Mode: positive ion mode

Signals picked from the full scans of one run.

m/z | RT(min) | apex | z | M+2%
726.525 | 39.85 | 1.0e4 | - | -
405.448 | 39.85 | 9.0e3 | - | -
709.496 | 39.88 | 1.9e4 | - | -
1319.765 | 39.88 | 1.2e4 | - | -
309.997 | 39.91 | 2.3e4 | - | -
249.206 | 39.91 | 1.7e4 | - | -
1147.757 | 39.91 | 1.3e4 | - | -
1119.767 | 39.91 | 9.1e3 | - | -
712.467 | 39.91 | 8.7e3 | - | -
188.019 | 39.95 | 2.3e4 | - | -
327.271 | 39.95 | 1.4e4 | - | -
731.461 | 39.95 | 1.2e4 | - | -
728.365 | 39.98 | 9.8e3 | - | -
308.000 | 40.01 | 2.8e4 | - | -
376.021 | 40.01 | 1.5e4 | - | -
767.486 | 40.01 | 1.1e4 | - | -
545.944 | 40.01 | 1.1e4 | 3 | -
1101.632 | 40.01 | 1.1e4 | - | -
609.238 | 40.01 | 1.1e4 | - | -
253.086 | 40.08 | 2.7e4 | - | -
641.270 | 40.08 | 1.5e4 | - | -
608.267 | 40.08 | 1.3e4 | - | -
746.505 | 40.08 | 1.0e4 | - | -
599.503 | 40.11 | 1.3e4 | - | -
345.282 | 40.14 | 9.4e3 | - | -
308.000 | 40.17 | 2.3e4 | - | -
810.938 | 40.17 | 1.4e4 | - | -
710.469 | 40.17 | 1.0e4 | - | -
382.030 | 40.21 | 2.5e4 | - | -
304.646 | 40.21 | 9.5e3 | - | -
811.902 | 40.24 | 1.0e4 | - | -
380.040 | 40.30 | 1.5e4 | - | -
378.018 | 40.30 | 1.1e4 | - | -
415.209 | 40.37 | 4.4e4 | - | -
309.997 | 40.37 | 1.8e4 | - | -
266.232 | 40.40 | 4.0e4 | - | -
420.332 | 40.40 | 1.4e4 | - | -
779.528 | 40.40 | 1.2e4 | - | -
684.468 | 40.40 | 1.2e4 | - | -
696.468 | 40.43 | 1.0e4 | - | -
432.225 | 40.46 | 3.3e4 | 1 | -
339.345 | 40.46 | 2.7e4 | - | -
308.000 | 40.46 | 2.6e4 | - | -
432.244 | 40.46 | 2.5e4 | - | -
790.202 | 40.46 | 2.1e4 | - | -
415.217 | 40.46 | 1.8e4 | - | -
532.271 | 40.46 | 1.3e4 | - | -
792.199 | 40.46 | 1.3e4 | - | -
198.185 | 40.46 | 1.1e4 | - | -
382.037 | 40.46 | 9.4e3 | - | -
1023.486 | 40.49 | 5.7e4 | 1 | -
649.385 | 40.49 | 5.1e4 | 1 | -
376.305 | 40.49 | 3.5e4 | - | -
794.236 | 40.49 | 3.2e4 | - | -
851.548 | 40.49 | 2.7e4 | - | -
253.086 | 40.49 | 2.2e4 | - | -
460.269 | 40.49 | 2.0e4 | - | -
299.149 | 40.49 | 1.6e4 | - | -
446.253 | 40.52 | 4.0e4 | - | -
379.029 | 40.52 | 1.2e4 | - | -
188.019 | 40.55 | 2.4e4 | - | -
376.021 | 40.55 | 1.4e4 | - | -
353.733 | 40.55 | 1.1e4 | - | -
683.465 | 40.58 | 1.8e4 | - | -
685.496 | 40.58 | 1.4e4 | - | -
633.412 | 40.58 | 1.1e4 | - | -
117.590 | 40.58 | 1.0e4 | - | -
381.035 | 40.62 | 3.9e4 | - | -
253.086 | 40.62 | 2.5e4 | - | -
1146.754 | 40.62 | 1.5e4 | - | -
810.956 | 40.62 | 1.0e4 | - | -
266.232 | 40.65 | 3.8e4 | - | -
709.495 | 40.65 | 2.7e4 | - | -
469.354 | 40.68 | 5.9e4 | - | -
309.997 | 40.68 | 2.2e4 | - | -
315.093 | 40.68 | 1.4e4 | - | -
726.493 | 40.68 | 1.3e4 | - | -
726.524 | 40.68 | 1.0e4 | - | -
339.345 | 40.71 | 3.0e4 | - | -
236.182 | 40.71 | 2.7e4 | - | -
849.549 | 40.71 | 1.6e4 | - | -
712.488 | 40.71 | 1.5e4 | - | -
545.944 | 40.71 | 1.4e4 | - | -
767.486 | 40.71 | 1.1e4 | - | -
712.467 | 40.71 | 1.0e4 | - | -
811.903 | 40.71 | 9.7e3 | - | -
389.112 | 40.74 | 1.6e4 | - | -
707.450 | 40.74 | 1.2e4 | - | -
376.288 | 40.74 | 1.1e4 | - | -
1147.757 | 40.74 | 1.1e4 | - | -
707.493 | 40.74 | 1.0e4 | - | -
117.590 | 40.77 | 1.3e4 | - | -
224.186 | 40.77 | 1.1e4 | - | -
189.018 | 40.81 | 1.9e4 | - | -
726.325 | 40.81 | 1.2e4 | - | -
1119.767 | 40.81 | 1.0e4 | - | -
711.513 | 40.81 | 9.4e3 | 1 | -
727.363 | 40.84 | 4.0e4 | - | -
835.519 | 40.84 | 2.2e4 | - | -
304.646 | 40.84 | 1.1e4 | - | -
